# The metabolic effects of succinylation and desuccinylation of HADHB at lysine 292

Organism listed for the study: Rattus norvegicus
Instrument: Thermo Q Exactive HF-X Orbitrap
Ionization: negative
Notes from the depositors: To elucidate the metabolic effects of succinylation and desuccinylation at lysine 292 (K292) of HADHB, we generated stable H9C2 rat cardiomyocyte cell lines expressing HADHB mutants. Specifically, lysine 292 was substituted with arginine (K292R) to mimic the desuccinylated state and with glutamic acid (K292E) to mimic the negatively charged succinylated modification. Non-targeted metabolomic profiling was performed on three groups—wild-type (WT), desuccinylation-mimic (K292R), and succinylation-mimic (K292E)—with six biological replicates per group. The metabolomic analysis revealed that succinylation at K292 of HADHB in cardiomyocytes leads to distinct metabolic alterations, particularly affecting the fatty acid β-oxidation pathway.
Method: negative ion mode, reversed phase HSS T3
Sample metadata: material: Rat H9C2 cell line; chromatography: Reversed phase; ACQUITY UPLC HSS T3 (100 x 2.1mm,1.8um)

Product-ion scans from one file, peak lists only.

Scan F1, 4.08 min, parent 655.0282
# Minor [≤ 5 %]
78.958,143.045
# Intermediate [5–20 %]
96.959,271.075,353.048,376.033
# Dominant [> 20 %]
375.033

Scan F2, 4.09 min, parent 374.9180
# Minor [≤ 5 %]
59.013,90.033,96.968
# Intermediate [5–20 %]
78.958,117.928,235.000,243.081
# Dominant [> 20 %]
116.927,150.000,271.075

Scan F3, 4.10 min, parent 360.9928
# Minor [≤ 5 %]
79.956,80.964,151.005,171.983,232.984,239.899,297.884,342.965
# Intermediate [5–20 %]
59.013,74.023,90.034,96.959,96.969,99.925,116.927,148.993,174.995,188.004,198.066,201.013,258.981,324.898
# Dominant [> 20 %]
78.958,150.002,235.001,241.072,256.983

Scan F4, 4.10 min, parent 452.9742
# Minor [≤ 5 %]
74.006,96.968,115.920,116.927,143.045,174.996,271.075,341.998
# Intermediate [5–20 %]
78.958,80.964,99.925,100.003,150.000,235.000,353.042,369.992,371.005
# Dominant [> 20 %]
79.956,352.039

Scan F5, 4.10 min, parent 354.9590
# Minor [≤ 5 %]
96.959,116.927,151.004,181.064,182.067,244.084,246.101,261.023,271.076,289.088
# Intermediate [5–20 %]
78.958,82.960,90.033,201.011,262.032,272.079,273.089,290.089
# Dominant [> 20 %]
79.956,80.964,81.952,93.034,94.037,150.000,195.043,196.047,235.001,274.095

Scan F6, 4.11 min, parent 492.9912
# Minor [≤ 5 %]
78.958,151.004,201.011
# Intermediate [5–20 %]
90.033,116.927,236.002,256.984,353.050
# Dominant [> 20 %]
150.000,174.996,235.001

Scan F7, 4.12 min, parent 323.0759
# Minor [≤ 5 %]
59.013,80.964,87.007,96.959
# Intermediate [5–20 %]
96.968,242.076
# Dominant [> 20 %]
78.958,198.067,241.072

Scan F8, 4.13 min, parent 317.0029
# Minor [≤ 5 %]
80.964,148.993,151.003,187.958,236.002
# Intermediate [5–20 %]
59.013,78.958,90.033,116.927,174.996,196.892,201.011
# Dominant [> 20 %]
150.000,235.001

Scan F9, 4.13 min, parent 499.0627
# Minor [≤ 5 %]
128.035,143.045,151.004,196.893,201.011,242.077
# Intermediate [5–20 %]
78.958,90.033,116.927,174.995,198.066
# Dominant [> 20 %]
150.000,235.001,241.072

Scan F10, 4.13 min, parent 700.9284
# Intermediate [5–20 %]
77.910,96.959,116.927,161.949,218.062,236.002,250.800,301.027,324.799,519.885,634.483,668.939
# Dominant [> 20 %]
78.958,150.000,174.995,235.001,256.983,300.971

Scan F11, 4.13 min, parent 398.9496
# Minor [≤ 5 %]
80.964,118.926,151.003,164.834,171.983,207.992,234.974,278.992,378.107
# Intermediate [5–20 %]
59.013,79.956,90.033,96.959,99.925,115.920,117.927,118.898,119.898,120.895,124.875,148.993,174.996,198.067,201.011,241.073,256.983,301.011
# Dominant [> 20 %]
78.958,96.968,116.927,150.000,235.001

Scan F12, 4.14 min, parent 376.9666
# Minor [≤ 5 %]
117.927,118.925,356.044,357.046
# Intermediate [5–20 %]
150.000
# Dominant [> 20 %]
78.958,96.968,116.927,174.995,235.001

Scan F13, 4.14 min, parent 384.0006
# Minor [≤ 5 %]
151.003,201.013,256.983
# Intermediate [5–20 %]
78.958,90.033,126.059,352.942,368.978
# Dominant [> 20 %]
150.000,235.001,384.001

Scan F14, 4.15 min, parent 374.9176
# Minor [≤ 5 %]
90.033,117.927,126.059
# Intermediate [5–20 %]
78.958,96.968,235.001,271.075,355.044
# Dominant [> 20 %]
116.927,150.000

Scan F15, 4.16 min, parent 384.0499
# Minor [≤ 5 %]
151.004,201.011
# Intermediate [5–20 %]
78.958,90.033,126.059,368.978
# Dominant [> 20 %]
150.000,235.001

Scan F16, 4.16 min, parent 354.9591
# Minor [≤ 5 %]
59.013,96.968,130.086,134.893,143.045,151.003,174.995,201.013,271.075,275.096,289.087,308.131,320.130
# Intermediate [5–20 %]
78.958,81.952,82.960,90.033,96.959,116.927,126.059,195.043,262.031,272.079,273.089,274.095,290.087
# Dominant [> 20 %]
79.956,80.964,93.034,94.037,150.000,196.047,235.001

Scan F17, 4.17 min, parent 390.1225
# Minor [≤ 5 %]
116.927,126.059
# Intermediate [5–20 %]
59.013,96.968,150.000,242.075,344.154
# Dominant [> 20 %]
78.958,198.066,241.072

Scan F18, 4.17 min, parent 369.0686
# Minor [≤ 5 %]
96.968,127.063
# Intermediate [5–20 %]
78.958
# Dominant [> 20 %]
126.059

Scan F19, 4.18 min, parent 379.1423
# Minor [≤ 5 %]
59.013,116.909,134.893,140.910,202.912,235.001,249.928,299.186
# Intermediate [5–20 %]
78.958,100.933,115.901,115.920,126.060,130.924,150.000,174.996,188.003,232.984,379.141
# Dominant [> 20 %]
96.959,99.925,116.927

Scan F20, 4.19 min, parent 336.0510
# Minor [≤ 5 %]
80.964,96.959,96.968,116.927,127.063,150.000
# Intermediate [5–20 %]
78.958
# Dominant [> 20 %]
126.059

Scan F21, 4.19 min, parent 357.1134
# Minor [≤ 5 %]
80.964,124.006,127.063,313.192
# Intermediate [5–20 %]
59.013,78.958,96.968,116.927,150.001,209.078,269.122
# Dominant [> 20 %]
126.059

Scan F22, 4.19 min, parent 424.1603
# Minor [≤ 5 %]
96.968,127.063,312.949
# Intermediate [5–20 %]
116.927,275.112
# Dominant [> 20 %]
78.958,126.059

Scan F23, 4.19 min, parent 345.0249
# Minor [≤ 5 %]
59.013,79.956,87.007,124.893,125.053,188.866,209.078,250.953,280.983
# Intermediate [5–20 %]
80.964,108.898,116.927,121.028,127.063,134.046,150.000,172.961,174.973,216.948,301.033,302.039
# Dominant [> 20 %]
78.958,96.968,126.059

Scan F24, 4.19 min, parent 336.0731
# Minor [≤ 5 %]
80.964,96.959,116.927,127.064
# Intermediate [5–20 %]
78.958
# Dominant [> 20 %]
126.059,336.075

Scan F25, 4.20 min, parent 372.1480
# Minor [≤ 5 %]
56.998,92.928,96.968,114.933,134.046,164.037,206.117,216.850,229.134,345.157
# Intermediate [5–20 %]
59.013,61.987,80.964,93.033,94.037,116.927,125.053,134.893,157.999,301.027,314.106
# Dominant [> 20 %]
78.958,79.956,124.006,126.059,127.064,156.994,344.155,372.148

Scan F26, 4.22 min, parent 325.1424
# Minor [≤ 5 %]
79.956,92.927,208.825,301.033
# Intermediate [5–20 %]
59.013,78.958,80.964,96.959,96.968,99.925,116.928,126.060,183.012
# Dominant [> 20 %]
134.046

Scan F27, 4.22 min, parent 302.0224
# Minor [≤ 5 %]
111.019,224.164
# Intermediate [5–20 %]
59.013,78.958,127.063
# Dominant [> 20 %]
126.059

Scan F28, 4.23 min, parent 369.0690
# Minor [≤ 5 %]
127.064
# Intermediate [5–20 %]
78.958
# Dominant [> 20 %]
126.059

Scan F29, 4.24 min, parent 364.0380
# Minor [≤ 5 %]
61.987,90.938,94.924,98.023,100.932,113.060,116.919,122.032,124.875,150.000,152.995,170.916,229.134,301.011,307.853,317.254,330.652
# Intermediate [5–20 %]
59.013,79.956,80.964,96.959,96.968,97.065,115.920,116.927
# Dominant [> 20 %]
78.958,121.028,126.060

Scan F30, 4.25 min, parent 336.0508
# Minor [≤ 5 %]
79.956,127.063,186.865,196.893,208.825,235.001
# Intermediate [5–20 %]
59.013,80.964,96.959,96.968,116.927,150.000,164.072
# Dominant [> 20 %]
78.958,126.059

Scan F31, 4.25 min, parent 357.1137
# Minor [≤ 5 %]
96.959,99.925,115.920,127.063,129.102,134.893,157.930,163.061,208.062,208.825,209.081,216.853,275.111,277.184,301.027
# Intermediate [5–20 %]
59.013,79.956,80.964,96.968,101.023,121.028,124.006,150.000,233.190,237.092
# Dominant [> 20 %]
78.958,116.927,126.059

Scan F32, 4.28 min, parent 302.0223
# Minor [≤ 5 %]
96.968,127.063,158.925,223.026,268.153,284.974
# Intermediate [5–20 %]
59.013,78.958,80.964,111.019,225.169
# Dominant [> 20 %]
126.059,224.164

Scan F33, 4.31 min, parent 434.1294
# Minor [≤ 5 %]
59.013,96.008,96.968,155.044,170.046
# Intermediate [5–20 %]
98.060,116.927,126.059,152.995,375.032
# Dominant [> 20 %]
78.958,87.007

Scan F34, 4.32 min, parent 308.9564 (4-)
# Minor [≤ 5 %]
88.011,91.054,100.040,128.035,208.825,229.134,247.858,272.866,290.778,310.820,479.932,558.908
# Intermediate [5–20 %]
96.959,96.968,98.060,112.985,116.927,126.060,134.894,143.045,160.891,188.867,210.999,230.138,292.812,324.797,478.929
# Dominant [> 20 %]
87.007,134.046,170.046,199.850

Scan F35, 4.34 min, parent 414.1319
# Minor [≤ 5 %]
59.013,116.927
# Intermediate [5–20 %]
80.964,194.047
# Dominant [> 20 %]
78.958,96.968

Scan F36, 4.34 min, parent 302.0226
# Minor [≤ 5 %]
116.927,127.063,149.009,225.028,268.941,282.039
# Intermediate [5–20 %]
59.013,80.964,96.968,111.019,158.925,224.027
# Dominant [> 20 %]
78.958,126.059,223.029,224.164

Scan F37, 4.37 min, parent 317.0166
# Minor [≤ 5 %]
74.024,90.034,99.925,125.034,126.059,174.996,197.893,199.850,214.858,234.974,299.775
# Intermediate [5–20 %]
79.957,83.049,96.969,162.013,178.883,216.853,235.001
# Dominant [> 20 %]
59.013,78.958,80.964,116.927,150.002,177.036,196.895

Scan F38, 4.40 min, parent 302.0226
# Minor [≤ 5 %]
61.987,79.957,110.023,116.927,127.063,284.974
# Intermediate [5–20 %]
59.013,96.968,111.019,158.925,223.029,224.026,224.163,268.940,282.038
# Dominant [> 20 %]
78.958,80.964,126.059

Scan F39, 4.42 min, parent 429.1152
# Minor [≤ 5 %]
132.905
# Intermediate [5–20 %]
59.013,78.958,96.968,99.924,116.927
# Dominant [> 20 %]
100.933,115.920

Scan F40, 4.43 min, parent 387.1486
# Minor [≤ 5 %]
115.920,273.196,301.005,351.168
# Intermediate [5–20 %]
59.013,96.968,116.927,329.191
# Dominant [> 20 %]
78.958,90.938
